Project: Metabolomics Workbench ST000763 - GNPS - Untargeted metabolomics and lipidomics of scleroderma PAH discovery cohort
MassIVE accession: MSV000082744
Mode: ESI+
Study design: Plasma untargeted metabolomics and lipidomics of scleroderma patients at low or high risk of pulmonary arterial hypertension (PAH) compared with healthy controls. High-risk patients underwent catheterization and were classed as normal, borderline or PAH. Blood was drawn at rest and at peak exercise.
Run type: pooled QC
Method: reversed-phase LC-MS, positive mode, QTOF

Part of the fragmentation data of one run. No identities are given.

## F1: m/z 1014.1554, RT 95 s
104.1069 : 2.5
313.2721 : 2.0
459.2499 : 32.9
460.2483 : 2.7
510.3563 : 2.1
518.3224 : 100.0
519.3250 : 18.5
1014.1572 : 42.8

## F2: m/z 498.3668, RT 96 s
86.0985 : 5.9
104.1083 : 28.6
105.1116 : 9.5
106.1134 : 3.3
125.0007 : 9.1
184.0739 : 100.0
185.0764 : 52.5
186.0783 : 38.7
315.2820 : 7.0
421.2562 : 3.7
480.3344 : 72.4
496.7569 : 3.2

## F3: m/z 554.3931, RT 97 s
104.1084 : 2.4
184.0740 : 14.0
478.3304 : 6.4
496.3404 : 100.0
554.3930 : 11.1

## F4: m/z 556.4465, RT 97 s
104.1079 : 5.9
184.0724 : 10.3
185.0757 : 3.8
186.0740 : 3.3
343.2679 : 3.0
371.2296 : 6.1
391.3522 : 9.7
415.2883 : 4.9
467.3968 : 3.5
480.3373 : 6.0
496.3475 : 3.3
497.3425 : 20.7
498.3441 : 100.0
503.4091 : 21.2
521.4213 : 60.5
526.3040 : 19.2
539.4271 : 26.2
556.4457 : 43.5

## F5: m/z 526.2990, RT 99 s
104.1121 : 4.7
133.0864 : 3.6
186.0815 : 7.4
341.1820 : 8.6
385.2719 : 9.1
403.2741 : 9.3
405.9471 : 12.4
459.2319 : 9.9
465.2227 : 3.3
465.2517 : 13.3
466.1343 : 23.3
466.1639 : 10.0
483.2486 : 3.4
491.3336 : 3.4
508.3044 : 13.9
508.3426 : 13.9
518.3268 : 28.1
526.2957 : 100.0

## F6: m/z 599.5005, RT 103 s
59.0626 : 13.0
104.1059 : 1.8
184.0696 : 1.5
299.1361 : 1.9
416.3150 : 1.4
420.3825 : 1.4
464.1987 : 1.9
496.3431 : 2.4
512.3672 : 1.0
515.1671 : 1.2
518.3145 : 2.4
539.2916 : 2.8
539.3431 : 2.5
541.3622 : 4.0
541.3870 : 0.8
544.3460 : 2.4
581.3568 : 3.3
599.4969 : 100.0

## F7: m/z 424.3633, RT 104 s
85.1043 : 2.1
89.0577 : 6.5
98.9813 : 3.4
100.1099 : 5.8
133.0852 : 8.6
149.0202 : 9.1
155.0102 : 51.6
239.1464 : 7.1
239.1585 : 6.2
253.2573 : 13.7
325.2834 : 22.8
407.2562 : 100.0
407.3396 : 48.4
424.3573 : 55.2

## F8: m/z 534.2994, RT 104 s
100.1113 : 1.3
104.1054 : 3.0
119.0875 : 0.9
328.2812 : 1.2
475.2054 : 2.8
475.2180 : 3.5
475.2310 : 6.9
475.2880 : 5.8
517.2560 : 13.1
517.3900 : 7.2
534.2939 : 100.0

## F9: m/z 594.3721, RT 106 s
100.1158 : 1.4
104.1088 : 1.0
146.9807 : 0.7
184.0730 : 23.4
370.1961 : 1.0
419.1879 : 1.2
431.1906 : 1.0
475.2252 : 1.2
478.2573 : 0.8
522.3428 : 0.9
534.2682 : 0.8
534.2942 : 1.6
534.3478 : 1.0
535.2816 : 9.1
558.4490 : 0.9
559.4479 : 1.1
592.4857 : 1.0
594.3703 : 100.0

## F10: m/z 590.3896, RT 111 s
100.1135 : 7.6
104.1087 : 2.9
146.9806 : 4.2
184.0739 : 9.5
327.2811 : 1.9
339.2373 : 2.5
473.2424 : 4.6
473.2639 : 20.5
493.4047 : 2.4
510.4425 : 5.5
530.1274 : 21.4
530.2375 : 2.1
532.3357 : 57.9
532.3760 : 6.8
533.3421 : 2.1
555.4496 : 7.5
573.4709 : 3.6
590.3918 : 100.0

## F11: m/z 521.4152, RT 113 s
104.1058 : 7.0
184.0752 : 14.3
185.0846 : 4.6
221.1550 : 5.4
391.3620 : 4.0
393.3187 : 4.5
401.1995 : 100.0
405.3744 : 12.3
461.2132 : 15.4
462.2601 : 6.3
467.3874 : 28.3
476.2952 : 10.5
485.3954 : 6.0
485.4050 : 7.9
492.3428 : 6.0
503.4145 : 72.0
510.3638 : 12.6
521.4175 : 82.1

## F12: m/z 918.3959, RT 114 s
184.0711 : 2.4
510.3500 : 22.0
516.3618 : 2.6
594.1671 : 10.4
594.1859 : 5.9
637.1489 : 2.2
638.1559 : 100.0
656.1843 : 2.2
918.3993 : 93.9

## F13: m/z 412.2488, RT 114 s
55.0630 : 17.4
83.0864 : 9.8
100.1125 : 100.0
412.2440 : 62.1

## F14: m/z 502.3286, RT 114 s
100.1135 : 6.1
104.1075 : 1.3
104.1161 : 3.6
361.2743 : 6.6
443.2406 : 21.5
443.2599 : 42.3
459.2498 : 14.7
502.3338 : 100.0

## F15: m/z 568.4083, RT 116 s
104.1074 : 2.9
184.0733 : 13.6
492.3448 : 6.8
510.3560 : 100.0
568.4074 : 12.9

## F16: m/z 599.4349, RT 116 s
59.0616 : 6.8
104.1077 : 26.1
184.0721 : 6.0
319.1956 : 100.0
436.2473 : 13.9
511.3781 : 5.0
512.3574 : 55.3
539.3507 : 10.3
581.3791 : 16.1
599.4414 : 57.1

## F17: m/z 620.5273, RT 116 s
100.1150 : 8.5
104.1068 : 4.2
184.0730 : 100.0
321.2078 : 2.1
503.4039 : 11.9
521.2896 : 2.7
521.4330 : 4.0
560.2742 : 5.6
560.3357 : 2.8
561.2931 : 8.4
620.5265 : 56.3

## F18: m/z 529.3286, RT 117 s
104.1086 : 10.6
162.9463 : 2.5
240.1020 : 1.5
260.9262 : 3.4
316.9421 : 1.8
327.2857 : 2.7
406.3650 : 2.0
433.1810 : 1.5
433.2133 : 2.8
445.2029 : 7.3
489.2057 : 2.5
489.2259 : 1.6
490.7782 : 2.2
492.2614 : 2.7
492.2922 : 3.3
492.3415 : 12.9
499.7827 : 5.1
529.3262 : 100.0

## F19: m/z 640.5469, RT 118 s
83.0867 : 1.9
100.1139 : 16.2
184.0675 : 1.7
184.0768 : 7.6
185.0739 : 1.7
281.2472 : 3.5
317.2663 : 1.5
505.4253 : 3.8
510.3517 : 4.2
541.4471 : 1.9
580.3227 : 9.1
580.3975 : 4.0
587.4354 : 6.1
605.4623 : 3.1
622.3914 : 5.2
623.4728 : 3.1
640.5489 : 100.0

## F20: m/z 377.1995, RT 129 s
98.9779 : 4.5
256.9631 : 76.9
295.1953 : 25.0
317.1657 : 8.0
377.1941 : 100.0

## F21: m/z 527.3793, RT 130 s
123.0833 : 0.7
125.0026 : 0.7
166.0671 : 4.7
184.0737 : 28.5
185.0615 : 1.7
185.0789 : 7.0
186.0800 : 19.7
509.3691 : 11.1
527.3787 : 100.0

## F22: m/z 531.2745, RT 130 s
119.0857 : 28.0
275.2795 : 4.3
342.3215 : 6.4
472.3227 : 18.9
531.2789 : 100.0

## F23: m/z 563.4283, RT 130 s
86.0978 : 1.7
100.1147 : 1.0
162.9548 : 4.0
283.1873 : 6.7
292.2971 : 1.8
310.3117 : 1.4
339.2418 : 2.5
339.2548 : 3.1
342.3020 : 1.0
464.3109 : 4.2
503.2065 : 2.0
503.2589 : 5.7
503.3237 : 2.8
504.2565 : 20.0
528.4138 : 1.6
545.4102 : 1.3
561.5523 : 1.7
563.4286 : 100.0

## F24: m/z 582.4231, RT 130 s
184.0736 : 37.5
506.3601 : 4.7
524.3700 : 100.0
582.4263 : 15.2

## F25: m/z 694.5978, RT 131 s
100.1137 : 12.7
184.0743 : 8.5
377.2069 : 2.5
511.3492 : 4.1
573.4163 : 7.6
574.4254 : 37.0
577.4938 : 2.0
579.5361 : 27.7
633.4357 : 3.7
634.4380 : 58.1
635.3281 : 5.5
635.3568 : 2.0
636.4125 : 3.1
636.4346 : 2.4
652.4396 : 1.6
656.4341 : 3.2
677.5225 : 1.9
694.5954 : 100.0

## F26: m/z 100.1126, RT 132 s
53.0417 : 4.6
55.0579 : 100.0
83.0879 : 73.3
100.1145 : 57.8

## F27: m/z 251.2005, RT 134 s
59.0530 : 11.1
81.0715 : 13.0
93.0727 : 20.8
113.9482 : 15.4
149.0241 : 100.0
163.1086 : 13.8
177.0561 : 14.4
179.1347 : 9.6
195.1381 : 5.0

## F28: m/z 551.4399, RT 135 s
59.0640 : 17.5
100.1087 : 2.4
184.0723 : 22.6
185.0764 : 2.4
295.1943 : 100.0
313.2056 : 6.3
491.1319 : 5.3
491.1945 : 5.3
491.2820 : 10.6
506.3494 : 5.4
533.4734 : 5.5
551.4456 : 60.7

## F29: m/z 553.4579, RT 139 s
59.0645 : 15.9
100.1135 : 2.7
184.0742 : 3.3
495.3685 : 8.1
553.4608 : 100.0

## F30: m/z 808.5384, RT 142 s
104.1076 : 2.4
487.2802 : 27.3
488.2823 : 8.8
546.3525 : 100.0
547.3569 : 40.3
808.5350 : 43.6

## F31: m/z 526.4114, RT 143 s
86.0978 : 5.5
104.1076 : 25.7
105.1106 : 8.7
124.9994 : 6.9
184.0731 : 100.0
185.0756 : 48.5
186.0777 : 32.3
343.3110 : 5.4
508.3654 : 72.5
524.7013 : 4.7

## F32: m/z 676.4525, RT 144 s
184.0737 : 12.0
557.1629 : 4.1
616.1782 : 100.0
676.4508 : 52.6

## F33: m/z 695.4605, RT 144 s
100.1120 : 7.5
104.1081 : 10.7
203.0046 : 3.5
262.0838 : 5.9
487.2758 : 3.6
506.2949 : 3.4
546.3506 : 4.8
554.3370 : 100.0
554.8357 : 7.7
562.3123 : 4.2
580.5319 : 15.8
605.1945 : 10.2
635.1992 : 4.9
635.4519 : 5.9
637.4494 : 6.5
661.2260 : 5.0
664.2459 : 4.5
695.4636 : 46.0

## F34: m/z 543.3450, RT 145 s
86.1035 : 1.5
104.1087 : 7.6
104.1191 : 1.3
162.9489 : 3.9
240.0989 : 2.0
316.9497 : 1.9
323.2263 : 3.6
341.3096 : 3.5
447.2090 : 2.0
459.2161 : 2.3
484.2435 : 0.9
485.0980 : 0.9
503.2433 : 1.4
504.8015 : 4.3
506.2932 : 8.8
506.3586 : 14.4
513.8104 : 5.3
543.3464 : 100.0

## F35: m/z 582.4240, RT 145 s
104.1077 : 2.5
184.0736 : 11.3
506.3601 : 6.5
524.3721 : 100.0
582.4238 : 12.1

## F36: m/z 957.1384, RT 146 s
104.1040 : 2.3
487.2671 : 19.7
546.3172 : 5.2
546.3423 : 41.7
546.3637 : 10.4
562.3036 : 5.3
562.3273 : 26.4
616.1542 : 22.1
616.1810 : 33.2
617.1528 : 18.5
617.1840 : 33.2
674.2185 : 23.2
675.2309 : 38.6
675.2725 : 5.8
816.0394 : 19.1
957.1370 : 100.0
957.1512 : 64.4

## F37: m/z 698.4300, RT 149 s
100.1132 : 1.3
498.1450 : 1.9
515.3698 : 18.9
521.1428 : 7.7
579.1443 : 2.0
594.1666 : 13.3
638.1622 : 65.2
638.3102 : 1.8
638.4052 : 1.9
639.3632 : 25.0
656.1829 : 2.7
698.4369 : 100.0

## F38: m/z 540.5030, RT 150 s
89.0612 : 7.9
100.1132 : 14.2
133.0872 : 9.0
177.1111 : 6.4
251.2018 : 4.1
285.2763 : 7.2
327.2012 : 13.7
335.2166 : 5.0
361.3226 : 6.8
389.3372 : 5.3
459.4382 : 6.1
469.4052 : 18.5
479.1988 : 4.4
480.2032 : 36.1
482.3265 : 4.2
487.4160 : 11.8
505.4267 : 71.4
523.4271 : 100.0

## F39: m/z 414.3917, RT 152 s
55.0599 : 6.1
88.0778 : 38.9
88.1133 : 83.3
100.1145 : 100.0
101.1152 : 29.1
102.1240 : 8.4
152.0709 : 10.2
311.2863 : 29.2
361.2743 : 31.5
365.2987 : 15.8
414.3907 : 8.4

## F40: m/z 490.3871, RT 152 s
100.1123 : 69.0
391.2901 : 3.9
490.3806 : 100.0

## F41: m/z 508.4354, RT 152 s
59.0638 : 12.8
100.1093 : 3.3
165.0894 : 32.0
184.0731 : 13.5
367.3191 : 100.0
404.2666 : 20.0
427.3492 : 6.9
473.2158 : 14.4
490.3188 : 14.7
490.3375 : 36.8
491.2975 : 29.4

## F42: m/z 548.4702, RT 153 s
100.1146 : 29.5
119.0825 : 7.6
119.0878 : 6.5
133.0661 : 2.3
235.1436 : 6.1
411.1856 : 6.0
488.1626 : 19.7
488.2785 : 13.2
488.3144 : 21.9
489.2824 : 13.2
512.3193 : 18.0
531.2506 : 13.7
531.2647 : 6.9
548.4697 : 100.0

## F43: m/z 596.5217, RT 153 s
100.1141 : 28.1
199.1697 : 10.0
217.1793 : 7.1
405.3836 : 10.9
494.3994 : 6.3
497.2856 : 5.7
497.4063 : 5.7
525.4484 : 9.1
536.3545 : 7.2
538.3857 : 10.6
543.4634 : 11.9
543.4845 : 8.5
547.3531 : 8.0
560.4733 : 21.4
561.4854 : 79.1
578.4853 : 23.3
579.4879 : 26.0
596.5162 : 100.0

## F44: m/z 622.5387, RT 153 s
86.0976 : 2.6
100.1136 : 15.4
104.1139 : 2.5
124.9993 : 3.8
165.0880 : 7.6
184.0743 : 100.0
429.3766 : 2.5
506.2902 : 4.5
506.3063 : 2.7
559.4606 : 3.8
562.3212 : 6.7
562.3939 : 5.7
587.4558 : 2.9
605.4051 : 9.9
622.5394 : 71.1

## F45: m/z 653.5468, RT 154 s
59.0631 : 10.2
184.0710 : 3.4
184.0850 : 0.9
185.0794 : 0.6
186.0777 : 1.7
593.3080 : 1.0
595.5021 : 1.4
635.3865 : 1.0
651.4610 : 0.5
653.5460 : 100.0

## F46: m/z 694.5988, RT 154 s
83.0869 : 1.0
100.1124 : 13.0
184.0741 : 1.5
279.2295 : 2.1
315.2482 : 1.6
577.4741 : 0.8
579.5335 : 20.3
595.4987 : 0.9
633.4490 : 1.2
634.4341 : 4.2
634.4626 : 1.0
656.4274 : 0.8
677.3786 : 0.7
677.4036 : 0.7
694.5956 : 100.0

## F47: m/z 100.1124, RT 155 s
53.0416 : 4.4
55.0577 : 100.0
83.0877 : 75.5
100.1148 : 66.0

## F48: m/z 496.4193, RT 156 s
83.0911 : 7.4
86.0936 : 3.2
100.1080 : 5.8
104.1069 : 15.2
124.9962 : 15.5
133.0831 : 2.7
184.0734 : 100.0
283.1766 : 12.3
393.2735 : 4.6
393.2896 : 4.6
436.1104 : 4.8
452.3729 : 11.5
461.3933 : 9.9
478.3287 : 63.3
479.3734 : 12.7
479.3910 : 5.1
479.4075 : 39.7
496.4204 : 63.6

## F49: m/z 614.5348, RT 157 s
97.1023 : 4.7
161.1323 : 4.3
175.1472 : 5.4
207.1699 : 4.6
245.2287 : 12.1
263.2383 : 23.7
280.2354 : 11.3
281.2446 : 82.1
299.2600 : 19.0
317.2678 : 62.8
318.1871 : 4.9
393.3687 : 4.8
419.3591 : 13.2
429.2309 : 4.2
561.4835 : 62.0
579.4993 : 100.0
597.5041 : 69.4
614.5353 : 11.4

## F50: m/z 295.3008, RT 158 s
83.0872 : 12.6
85.0354 : 8.5
100.1142 : 18.4
109.1070 : 9.6
127.0783 : 15.6
162.1027 : 38.1
194.0988 : 19.2
208.1404 : 46.5
210.1509 : 13.3
211.0706 : 26.7
211.1198 : 13.4
212.1125 : 20.1
212.1412 : 67.0
239.1482 : 7.1
277.2823 : 7.7
277.2952 : 23.0
278.1090 : 7.7
295.3052 : 100.0

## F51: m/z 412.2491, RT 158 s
55.0593 : 5.4
59.0653 : 2.8
83.0881 : 13.8
100.1133 : 100.0
412.2550 : 64.6

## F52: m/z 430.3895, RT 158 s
83.0833 : 1.9
88.1122 : 2.6
95.0838 : 3.3
100.1147 : 21.7
102.1139 : 2.8
309.2075 : 8.4
310.2130 : 18.9
310.2278 : 2.4
311.2943 : 78.1
367.3477 : 7.9
381.3051 : 2.7
395.3432 : 4.1
430.3904 : 100.0

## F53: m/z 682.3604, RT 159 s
393.0775 : 1.5
581.2451 : 11.7
614.1951 : 1.8
620.1910 : 3.7
622.1821 : 11.1
636.1517 : 1.9
637.3065 : 11.8
640.2092 : 1.9
682.3612 : 100.0

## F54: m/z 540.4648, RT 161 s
81.0738 : 5.3
100.1148 : 8.3
185.1265 : 8.1
189.1615 : 9.8
235.2191 : 7.3
237.1793 : 9.8
251.1959 : 5.7
253.2143 : 7.6
327.1987 : 6.5
436.2723 : 5.0
451.3948 : 10.1
459.4216 : 5.1
469.4044 : 45.1
480.2086 : 7.8
487.4119 : 45.5
505.4315 : 100.0
523.4286 : 78.9
540.4696 : 71.8

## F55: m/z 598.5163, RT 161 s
100.1135 : 46.5
101.1139 : 17.3
135.1194 : 6.7
137.0623 : 12.6
199.1685 : 6.1
217.1846 : 6.3
299.2502 : 9.9
405.3606 : 30.3
544.4729 : 6.7
545.3773 : 20.1
545.4995 : 10.0
562.4880 : 34.0
563.4861 : 15.3
563.4966 : 10.2
563.5175 : 6.8
580.5016 : 100.0
580.5422 : 10.3
581.5016 : 10.4

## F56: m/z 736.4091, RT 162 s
100.1120 : 13.3
593.2806 : 1.8
616.1801 : 1.8
617.1786 : 23.3
618.1770 : 30.8
630.1038 : 1.9
631.1766 : 4.0
632.1562 : 5.6
632.1904 : 6.2
666.1418 : 4.8
673.4162 : 4.8
676.2173 : 1.0
676.2335 : 3.2
676.2651 : 3.8
736.4077 : 100.0

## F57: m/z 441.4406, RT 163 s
100.1134 : 4.1
321.2099 : 100.0
324.3219 : 22.1
324.3365 : 2.9
381.2371 : 35.1

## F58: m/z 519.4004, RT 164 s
100.1134 : 4.0
239.1616 : 38.5
303.2277 : 5.2
303.2449 : 1.7
519.4017 : 100.0

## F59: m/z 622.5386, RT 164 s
86.0938 : 3.5
100.1131 : 13.6
104.1077 : 2.4
125.0036 : 4.0
184.0729 : 100.0
229.1667 : 2.2
342.2574 : 3.5
481.3511 : 11.3
523.4351 : 4.4
559.4844 : 5.6
562.3569 : 5.1
562.3826 : 7.9
577.4623 : 14.9
622.5418 : 87.9

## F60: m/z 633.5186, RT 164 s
59.0647 : 15.3
335.1887 : 1.3
353.1965 : 2.3
353.2073 : 1.6
355.2149 : 2.2
492.3558 : 0.8
498.1460 : 2.4
498.1698 : 0.8
513.3192 : 1.6
573.2643 : 1.3
573.3147 : 2.5
573.3538 : 3.8
615.4730 : 1.7
616.1525 : 2.6
616.1819 : 5.5
633.5198 : 100.0

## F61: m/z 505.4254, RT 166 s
100.1114 : 8.9
135.1144 : 3.0
422.2374 : 2.6
459.4103 : 8.2
462.2811 : 22.8
469.3864 : 8.3
469.4255 : 4.6
489.0670 : 2.8
505.4250 : 100.0

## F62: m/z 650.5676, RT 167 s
100.1142 : 24.7
101.1185 : 1.9
184.0720 : 81.6
352.1834 : 14.6
370.1909 : 38.1
533.4487 : 4.4
565.3422 : 4.5
590.3199 : 6.1
590.3740 : 10.8
615.4907 : 4.7
650.5667 : 100.0

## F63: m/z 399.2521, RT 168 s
59.0700 : 3.9
124.9960 : 8.6
199.0749 : 3.6
234.8999 : 11.8
256.9636 : 44.4
292.9622 : 17.6
299.1558 : 64.4
299.1744 : 17.8
338.9636 : 100.0
381.3062 : 15.1
399.2538 : 90.6

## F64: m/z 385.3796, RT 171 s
59.0634 : 11.4
100.1113 : 10.8
324.3231 : 100.0
324.3468 : 4.3
385.3822 : 62.9

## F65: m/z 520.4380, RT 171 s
95.0844 : 6.0
100.1135 : 21.6
104.1038 : 6.3
121.0622 : 2.3
149.1366 : 10.1
184.0773 : 51.9
187.1407 : 5.6
223.1700 : 15.4
279.2264 : 29.3
347.2850 : 15.4
485.4073 : 25.0
503.3019 : 53.5
503.4056 : 100.0
503.4373 : 9.2
520.4318 : 32.6

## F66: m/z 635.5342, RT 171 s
59.0610 : 16.7
337.2007 : 17.2
355.2170 : 100.0
573.4475 : 8.5
635.5295 : 75.9

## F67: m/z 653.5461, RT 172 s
59.0627 : 6.0
310.2851 : 18.9
593.3351 : 3.6
593.4176 : 7.2
653.5432 : 100.0

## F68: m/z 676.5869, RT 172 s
100.1124 : 20.0
184.0727 : 15.1
279.2307 : 4.1
557.1599 : 8.6
559.4635 : 3.4
577.4630 : 2.5
616.1727 : 94.9
658.4172 : 2.1
676.5853 : 100.0

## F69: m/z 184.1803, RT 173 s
82.9968 : 100.0
84.0799 : 47.8
100.0515 : 24.7
101.1029 : 22.1
101.1106 : 85.5
111.0842 : 17.3
124.0247 : 9.2
124.0357 : 27.5
143.0537 : 19.7

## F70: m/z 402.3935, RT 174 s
74.1020 : 43.8
87.0418 : 10.7
88.0805 : 21.5
88.1132 : 22.7
90.1181 : 3.6
100.1134 : 100.0
179.1016 : 15.3
236.1403 : 11.7
319.1711 : 54.6
342.1037 : 21.2
353.2685 : 28.7
367.2072 : 51.2
367.2437 : 29.3
367.3451 : 58.6
384.3291 : 15.0
385.2067 : 30.0
385.3231 : 67.5
402.3973 : 53.6

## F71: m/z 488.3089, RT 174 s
100.1122 : 11.7
176.9895 : 6.2
359.2077 : 4.4
365.9047 : 4.5
405.2066 : 14.1
443.4106 : 4.9
445.2654 : 72.5
471.3449 : 10.2
488.3041 : 100.0

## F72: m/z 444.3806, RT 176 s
59.0627 : 32.7
299.1488 : 1.0
315.1778 : 7.1
444.3814 : 100.0

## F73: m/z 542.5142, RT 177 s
83.0832 : 8.0
100.1128 : 61.0
101.1043 : 4.4
151.1470 : 5.4
157.1176 : 7.3
225.1755 : 6.6
225.1913 : 4.4
425.3969 : 12.1
461.4369 : 17.3
471.4171 : 19.1
479.4333 : 9.6
482.3504 : 12.9
489.4296 : 38.9
504.2692 : 3.3
507.3213 : 6.6
507.4371 : 39.6
525.4522 : 45.4
542.5101 : 100.0

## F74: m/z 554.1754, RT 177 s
207.0326 : 12.1
223.0621 : 19.3
250.9692 : 3.3
266.9987 : 28.0
281.0514 : 25.1
297.0815 : 6.3
339.0441 : 2.7
341.0179 : 5.1
355.0696 : 85.5
371.1000 : 100.0
445.1239 : 4.0
519.1422 : 2.7
537.1399 : 4.7
537.1674 : 2.2
554.1742 : 29.2
